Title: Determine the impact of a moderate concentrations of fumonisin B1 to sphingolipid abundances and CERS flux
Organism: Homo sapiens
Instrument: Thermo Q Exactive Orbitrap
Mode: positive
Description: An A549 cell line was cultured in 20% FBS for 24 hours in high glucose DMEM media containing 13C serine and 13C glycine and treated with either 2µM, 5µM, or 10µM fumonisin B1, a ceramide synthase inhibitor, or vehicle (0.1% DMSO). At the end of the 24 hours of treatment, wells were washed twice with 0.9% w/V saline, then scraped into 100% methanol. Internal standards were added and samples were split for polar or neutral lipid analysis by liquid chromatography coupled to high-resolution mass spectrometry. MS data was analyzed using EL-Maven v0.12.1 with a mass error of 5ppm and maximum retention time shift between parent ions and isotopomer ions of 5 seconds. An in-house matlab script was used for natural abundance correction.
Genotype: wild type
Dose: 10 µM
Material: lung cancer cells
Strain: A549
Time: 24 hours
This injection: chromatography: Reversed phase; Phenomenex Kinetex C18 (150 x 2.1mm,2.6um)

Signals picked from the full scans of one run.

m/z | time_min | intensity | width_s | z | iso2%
728.523 | 10.85 | 2.5e6 | 18 | - | -
878.575 | 10.85 | 1.6e6 | 6 | 1 | -
854.575 | 10.86 | 6.3e6 | 5 | 1 | 11
726.504 | 10.86 | 3.9e6 | 8 | 1 | -
705.526 | 10.88 | 2.8e7 | 10 | - | -
787.520 | 10.89 | 3.8e6 | 7 | 1 | -
677.559 | 10.89 | 2.5e6 | 5 | 1 | 59
679.448 | 10.90 | 9.7e6 | 5 | 1 | 10
765.538 | 10.91 | 2.9e7 | 7 | 1 | 9
577.519 | 10.92 | 2.5e7 | 9 | 1 | 8
762.528 | 10.92 | 9.6e6 | 8 | 1 | 33
706.529 | 10.92 | 6.8e6 | 9 | 1 | 3
704.523 | 10.93 | 6.6e7 | 10 | - | -
766.559 | 10.93 | 4.6e6 | 4 | 1 | 14
863.564 | 10.95 | 3.8e6 | 7 | 1 | 17
885.546 | 10.95 | 2.4e6 | 5 | 1 | -
689.559 | 10.95 | 2.1e7 | 5 | 1 | 13
880.591 | 10.95 | 8.4e6 | 6 | 1 | 14
897.622 | 10.95 | 2.6e6 | 4 | 1 | 15
603.535 | 10.96 | 1.5e7 | 10 | 1 | 7
715.582 | 10.96 | 1.7e6 | 4 | 1 | -
647.422 | 10.97 | 2.7e6 | 5 | 1 | 10
693.600 | 10.98 | 8.9e6 | 4 | 1 | 10
651.534 | 10.98 | 4.7e6 | 5 | 1 | 8
928.591 | 10.98 | 3.8e6 | 5 | 1 | -
513.537 | 10.98 | 2.7e6 | 5 | 1 | -
794.554 | 10.98 | 1.6e6 | 7 | - | -
675.590 | 10.99 | 6.2e6 | 5 | 1 | 9
805.575 | 10.99 | 3.9e6 | 5 | 1 | 16
778.538 | 11.00 | 6.9e6 | 11 | 1 | -
1652.095 | 11.00 | 1.7e6 | 6 | 1 | 57
909.546 | 11.01 | 7.3e6 | 8 | 1 | -
1774.122 | 11.01 | 2.8e6 | 4 | 1 | 65
627.535 | 11.02 | 1.0e8 | 5 | 1 | 11
904.591 | 11.02 | 7.9e7 | 6 | 1 | 16
887.564 | 11.02 | 3.4e7 | 6 | 1 | 15
692.522 | 11.02 | 1.9e7 | 5 | 1 | 8
1791.149 | 11.02 | 6.4e6 | 4 | 1 | 65
1796.104 | 11.02 | 1.8e6 | 6 | 1 | 68
839.553 | 11.03 | 5.4e6 | 7 | 1 | 15
531.408 | 11.03 | 3.3e6 | 5 | 1 | 7
809.605 | 11.04 | 2.8e6 | 5 | 1 | 14
649.303 | 11.04 | 2.3e6 | 4 | 1 | -
649.401 | 11.04 | 2.3e6 | 5 | 1 | 14
754.538 | 11.05 | 1.8e7 | 5 | 1 | 11
632.276 | 11.05 | 1.1e7 | 4 | 1 | 4
620.566 | 11.05 | 5.9e6 | 6 | 1 | 10
1678.112 | 11.06 | 2.0e6 | 7 | 1 | 50
730.538 | 11.07 | 8.0e7 | 11 | 1 | 11
1702.111 | 11.07 | 3.5e6 | 5 | 1 | 46
815.554 | 11.08 | 2.9e7 | 6 | 1 | 12
791.554 | 11.08 | 1.3e7 | 9 | 1 | 12
812.544 | 11.08 | 6.5e6 | 6 | 1 | 50
788.543 | 11.08 | 3.9e6 | 12 | 1 | 41
742.311 | 11.09 | 2.5e6 | 4 | 1 | -
664.528 | 11.09 | 8.2e6 | 5 | 1 | 8
873.623 | 11.10 | 3.6e6 | 5 | 1 | 16
752.520 | 11.10 | 2.1e6 | 11 | 1 | -
856.596 | 11.10 | 2.0e6 | 5 | 1 | 17
837.534 | 11.10 | 1.9e6 | 6 | 1 | -
653.550 | 11.12 | 5.0e6 | 6 | 1 | 11
930.607 | 11.12 | 4.2e6 | 5 | 1 | 20
913.580 | 11.12 | 1.9e6 | 5 | 1 | 18
804.554 | 11.13 | 1.1e7 | 7 | 1 | 13
808.570 | 11.14 | 3.1e7 | 13 | - | -
781.575 | 11.14 | 6.7e6 | 5 | 1 | 13
776.543 | 11.14 | 1.7e6 | 7 | 1 | -
810.576 | 11.15 | 3.6e6 | 13 | 1 | -
591.535 | 11.15 | 2.7e6 | 8 | 1 | -
718.538 | 11.15 | 3.0e7 | 9 | 1 | -
779.554 | 11.15 | 5.5e6 | 6 | - | -
841.569 | 11.16 | 2.8e6 | 6 | 1 | 11
723.569 | 11.18 | 4.1e7 | 5 | 1 | 11
596.566 | 11.19 | 1.4e7 | 5 | 1 | 9
785.606 | 11.19 | 4.6e6 | 5 | 1 | 14
831.590 | 11.19 | 2.4e6 | 5 | 1 | 14
768.580 | 11.19 | 1.7e6 | 3 | 1 | 9
742.311 | 11.21 | 5.7e6 | 4 | - | -
720.544 | 11.21 | 3.6e6 | 8 | 1 | -
759.337 | 11.21 | 2.1e6 | 4 | 1 | -
908.613 | 11.21 | 1.7e6 | 4 | - | -
681.523 | 11.22 | 4.8e6 | 4 | 1 | 11
540.503 | 11.22 | 1.6e6 | 4 | 1 | -
646.581 | 11.22 | 2.8e6 | 9 | 1 | 12
725.557 | 11.23 | 1.5e7 | 5 | 1 | 28
1406.143 | 11.23 | 3.3e6 | 3 | 1 | 89
690.543 | 11.23 | 2.7e6 | 8 | 1 | 14
703.575 | 11.24 | 3.4e8 | 5 | 1 | 30
854.569 | 11.25 | 4.7e6 | 5 | 1 | 16
814.560 | 11.25 | 2.5e6 | 5 | - | -
930.606 | 11.25 | 2.0e6 | 5 | 1 | -
809.573 | 11.26 | 1.4e7 | 6 | - | -
817.569 | 11.26 | 8.3e6 | 6 | 1 | -
1409.106 | 11.27 | 4.8e6 | 4 | 1 | 65
767.554 | 11.27 | 2.0e6 | 6 | - | -
700.573 | 11.27 | 1.8e6 | 5 | 1 | 30
802.536 | 11.28 | 2.9e6 | 6 | 1 | -
728.520 | 11.29 | 1.8e7 | 5 | 1 | -
1486.085 | 11.29 | 4.8e6 | 4 | 1 | 38
1436.070 | 11.29 | 2.1e6 | 4 | 1 | -
706.538 | 11.29 | 4.3e8 | 5 | 1 | 10
780.554 | 11.29 | 7.5e7 | 6 | 1 | -
1412.070 | 11.29 | 1.3e7 | 4 | 1 | 41
1595.111 | 11.30 | 2.3e6 | 4 | 1 | 61
783.562 | 11.30 | 1.7e6 | 5 | - | -
629.550 | 11.31 | 2.5e7 | 5 | 1 | 10
906.607 | 11.31 | 1.7e7 | 5 | 1 | 15
889.580 | 11.31 | 6.7e6 | 5 | 1 | 22
830.569 | 11.31 | 6.6e6 | 7 | 1 | 15
759.337 | 11.31 | 3.3e6 | 5 | - | -
911.562 | 11.31 | 2.8e6 | 5 | 1 | -
1571.111 | 11.31 | 1.6e6 | 4 | 1 | 52
882.607 | 11.32 | 1.1e7 | 4 | 1 | 14
742.311 | 11.32 | 7.3e6 | 5 | 1 | 7
887.562 | 11.32 | 2.3e6 | 5 | 1 | -
768.554 | 11.33 | 6.4e6 | 6 | 1 | 15
865.580 | 11.33 | 5.4e6 | 5 | 1 | 23
738.507 | 11.33 | 3.9e6 | 5 | 1 | 71
745.557 | 11.34 | 9.5e6 | 10 | - | -
1499.101 | 11.34 | 1.6e6 | 4 | 1 | -
1682.142 | 11.35 | 2.4e6 | 4 | 1 | 39
1658.142 | 11.35 | 1.9e6 | 4 | 1 | 49
605.550 | 11.36 | 3.7e7 | 8 | 1 | 9
744.553 | 11.36 | 2.0e7 | 10 | - | -
834.585 | 11.36 | 1.1e7 | 6 | 1 | 16
1586.132 | 11.36 | 5.4e6 | 4 | 1 | 42
746.560 | 11.36 | 2.4e6 | 12 | - | -
793.569 | 11.37 | 8.7e7 | 6 | 1 | -
790.559 | 11.37 | 3.1e7 | 6 | 1 | 33
1583.122 | 11.37 | 3.4e6 | 4 | 1 | 78
880.585 | 11.37 | 2.3e6 | 5 | 1 | -
819.573 | 11.37 | 1.7e6 | 5 | - | -
678.543 | 11.37 | 1.7e6 | 5 | 1 | -
915.595 | 11.37 | 1.6e6 | 5 | 1 | -
756.554 | 11.38 | 3.8e7 | 16 | 1 | 12
738.646 | 11.38 | 3.4e7 | 4 | 1 | 10
815.551 | 11.38 | 7.3e6 | 7 | 1 | -
655.566 | 11.38 | 4.7e6 | 6 | 1 | 15
932.622 | 11.38 | 3.9e6 | 5 | 1 | -
812.541 | 11.38 | 2.7e6 | 6 | 1 | 28
525.537 | 11.39 | 3.6e7 | 4 | 1 | 7
543.548 | 11.39 | 1.3e7 | 5 | 1 | 8
729.591 | 11.39 | 9.6e6 | 5 | 1 | 18
536.165 | 11.39 | 5.2e6 | 5 | 1 | 20
756.326 | 11.39 | 4.2e6 | 4 | 1 | -
795.575 | 11.40 | 1.0e7 | 8 | 1 | -
565.529 | 11.40 | 3.2e6 | 4 | 1 | 14
758.285 | 11.40 | 3.2e6 | 9 | 1 | -
524.531 | 11.40 | 2.5e6 | 5 | - | -
507.526 | 11.40 | 2.5e6 | 4 | 1 | -
740.558 | 11.40 | 1.8e6 | 4 | 1 | -
1438.086 | 11.41 | 3.7e6 | 6 | 1 | 54
1523.111 | 11.41 | 1.6e6 | 7 | 1 | -
749.296 | 11.42 | 5.8e6 | 4 | 1 | 7
1525.117 | 11.42 | 4.5e6 | 7 | - | -
369.351 | 11.42 | 3.3e6 | 4 | 1 | -
1527.122 | 11.42 | 2.3e6 | 8 | - | -
1488.100 | 11.42 | 2.2e6 | 6 | 1 | -
732.554 | 11.43 | 1.2e9 | 8 | 1 | 12
732.272 | 11.43 | 1.9e7 | 3 | 1 | 4
856.585 | 11.43 | 1.1e7 | 5 | 1 | 18
716.559 | 11.43 | 2.7e6 | 7 | - | -
521.529 | 11.43 | 1.7e6 | 4 | 1 | -
843.585 | 11.43 | 3.1e6 | 6 | 1 | 13
643.566 | 11.44 | 2.4e6 | 5 | 1 | -
920.622 | 11.44 | 2.1e6 | 5 | 1 | -
1496.069 | 11.44 | 1.7e6 | 4 | 1 | -
1464.101 | 11.45 | 7.6e7 | 6 | 1 | 40
770.569 | 11.45 | 5.9e6 | 10 | - | -
1526.119 | 11.45 | 4.6e6 | 7 | - | -
770.510 | 11.45 | 3.0e6 | 9 | 1 | 18
1452.101 | 11.45 | 2.9e6 | 4 | 1 | 44
1437.137 | 11.45 | 2.0e6 | 4 | 1 | 100
908.623 | 11.45 | 1.8e6 | 7 | - | -
794.590 | 11.45 | 1.8e6 | 6 | 1 | -
705.591 | 11.46 | 4.7e7 | 5 | 1 | 69
754.535 | 11.46 | 4.0e7 | 8 | 1 | 6
631.566 | 11.46 | 3.6e6 | 8 | 1 | 11
1422.054 | 11.46 | 2.0e6 | 5 | 1 | 67
690.507 | 11.47 | 8.9e6 | 7 | 1 | 52
549.488 | 11.47 | 2.9e6 | 8 | 1 | -
727.574 | 11.47 | 1.7e6 | 5 | 1 | -
1466.910 | 11.49 | 2.5e6 | 6 | 1 | 65
1483.940 | 11.50 | 2.7e6 | 4 | 1 | 66
774.281 | 11.51 | 4.7e6 | 4 | 1 | -
771.573 | 11.51 | 3.0e6 | 10 | - | -
1538.116 | 11.52 | 5.1e6 | 5 | 1 | -
717.591 | 11.52 | 4.3e6 | 4 | 1 | 38
791.307 | 11.52 | 2.5e6 | 4 | 1 | -
806.569 | 11.53 | 1.1e8 | 5 | 1 | 13
746.286 | 11.53 | 2.2e7 | 5 | 1 | 5
1490.117 | 11.53 | 2.0e7 | 5 | 1 | 45
763.312 | 11.53 | 4.7e6 | 4 | 1 | -
828.551 | 11.53 | 4.4e6 | 5 | 1 | 15
819.585 | 11.54 | 2.2e6 | 8 | - | -
651.567 | 11.54 | 2.0e6 | 4 | 1 | -
764.558 | 11.56 | 5.9e6 | 5 | 1 | -
720.554 | 11.57 | 5.9e7 | 5 | 1 | 11
1514.117 | 11.57 | 6.0e6 | 5 | 1 | -
575.503 | 11.57 | 5.1e6 | 8 | 1 | -
